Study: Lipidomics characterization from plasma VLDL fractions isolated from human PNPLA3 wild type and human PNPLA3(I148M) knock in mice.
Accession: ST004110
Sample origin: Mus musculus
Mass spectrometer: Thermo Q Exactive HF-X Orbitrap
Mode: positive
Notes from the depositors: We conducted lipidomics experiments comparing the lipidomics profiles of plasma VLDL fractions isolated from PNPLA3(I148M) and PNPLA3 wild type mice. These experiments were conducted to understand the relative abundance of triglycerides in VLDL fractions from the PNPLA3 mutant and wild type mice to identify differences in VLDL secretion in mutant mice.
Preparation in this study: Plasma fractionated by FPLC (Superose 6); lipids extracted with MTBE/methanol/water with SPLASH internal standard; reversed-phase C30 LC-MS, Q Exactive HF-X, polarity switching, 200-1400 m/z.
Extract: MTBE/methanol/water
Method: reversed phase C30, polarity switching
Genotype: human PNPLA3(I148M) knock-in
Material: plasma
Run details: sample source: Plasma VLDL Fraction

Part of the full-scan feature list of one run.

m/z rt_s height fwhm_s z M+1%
240.1532 803 1.2e5 10 - -
271.1766 803 1.0e5 8 - -
719.6501 804 1.6e5 118 - -
1074.3082 804 1.5e5 3 - -
246.2428 804 1.5e5 112 - -
1073.3089 804 1.3e5 4 - -
340.3324 804 1.1e5 13 - -
339.0516 805 1.0e5 7 - -
224.9233 805 1.1e5 20 - -
228.1168 806 1.5e5 25 - -
229.1047 806 1.1e5 30 - -
240.1899 806 1.0e5 16 - -
242.1611 807 1.2e5 7 - -
321.2036 808 1.1e5 8 - -
407.3352 808 1.1e5 15 - -
295.2492 808 1.0e5 20 - -
339.3735 808 1.0e5 10 - -
248.1868 808 9.6e4 11 - -
668.6182 809 2.5e5 16 - -
476.3067 809 1.0e5 25 - -
733.5487 810 2.4e5 8 - -
710.5613 810 2.3e5 7 - -
293.1722 810 1.4e5 166 - -
277.2020 810 1.2e5 21 - -
264.1809 810 1.1e5 8 - -
321.2643 810 1.1e5 26 - -
222.1348 811 1.2e5 62 - -
503.4937 811 1.0e5 23 - -
201.1234 811 9.7e4 9 - -
312.1655 811 9.4e4 10 - -
216.1457 812 1.4e5 62 - -
321.1667 812 9.7e4 6 - -
302.2337 813 1.3e5 155 - -
726.6124 813 1.1e5 6 - -
266.1386 813 9.6e4 13 - -
329.0292 814 1.5e5 116 - -
251.1254 814 1.3e5 69 - -
564.5364 814 1.1e5 11 - -
251.2230 814 1.0e5 24 - -
338.1080 814 1.8e5 310 - -
333.2397 814 1.1e5 6 - -
372.2803 814 9.7e4 11 - -
780.6356 815 2.7e5 18 1 63
235.1915 817 1.0e5 17 - -
294.9389 818 1.4e5 56 - -
268.1020 818 1.3e5 20 - -
496.3848 818 1.1e5 46 - -
392.2878 818 1.0e5 4 - -
221.1012 818 1.0e5 8 - -
337.1980 818 9.9e4 14 - -
230.1752 819 1.3e5 10 - -
305.0291 819 1.2e5 85 - -
204.1238 819 1.2e5 8 - -
210.0985 819 1.0e5 16 - -
629.5032 820 1.1e5 38 - -
353.2298 820 1.1e5 11 - -
216.1595 820 9.7e4 10 - -
266.1728 821 1.6e5 68 - -
218.1081 821 1.4e5 13 - -
295.2492 821 1.1e5 40 - -
365.1925 821 9.7e4 19 - -
219.0859 821 9.5e4 14 - -
536.6135 822 3.8e5 6 1 45
243.0193 822 1.2e5 5 - -
267.1930 822 9.8e4 16 - -
292.0143 822 9.8e4 5 - -
227.2118 823 1.0e5 12 - -
409.3719 823 9.9e4 13 - -
478.4815 824 1.3e5 53 - -
266.2228 824 1.0e5 7 - -
421.3519 827 1.3e5 71 - -
393.3362 827 1.3e5 45 - -
345.0472 827 1.2e5 36 - -
381.1497 827 9.8e4 4 - -
295.2243 828 1.3e5 44 - -
341.1570 828 1.0e5 16 - -
233.1536 828 1.3e5 92 - -
226.0122 828 1.2e5 11 - -
238.1660 828 1.2e5 22 - -
645.4985 828 1.0e5 34 - -
730.6855 830 3.4e5 15 1 55
801.7205 830 2.0e5 14 - -
737.6448 830 1.7e5 14 - -
429.3188 830 1.4e5 45 - -
307.2490 830 1.2e5 47 - -
487.3609 830 1.1e5 17 - -
228.1168 830 1.1e5 33 - -
335.2553 830 9.5e4 10 - -
215.1755 831 1.2e5 51 - -
328.2845 831 1.1e5 25 - -
546.2859 831 1.1e5 9 - -
432.2384 831 1.1e5 7 - -
281.1600 831 1.1e5 19 - -
309.1673 831 1.0e5 16 - -
353.9362 831 1.0e5 6 - -
356.2852 832 1.4e5 68 - -
270.1559 832 1.2e5 31 - -
275.2775 832 1.1e5 26 - -
277.2020 833 1.2e5 18 - -
693.6875 834 3.8e5 14 1 59
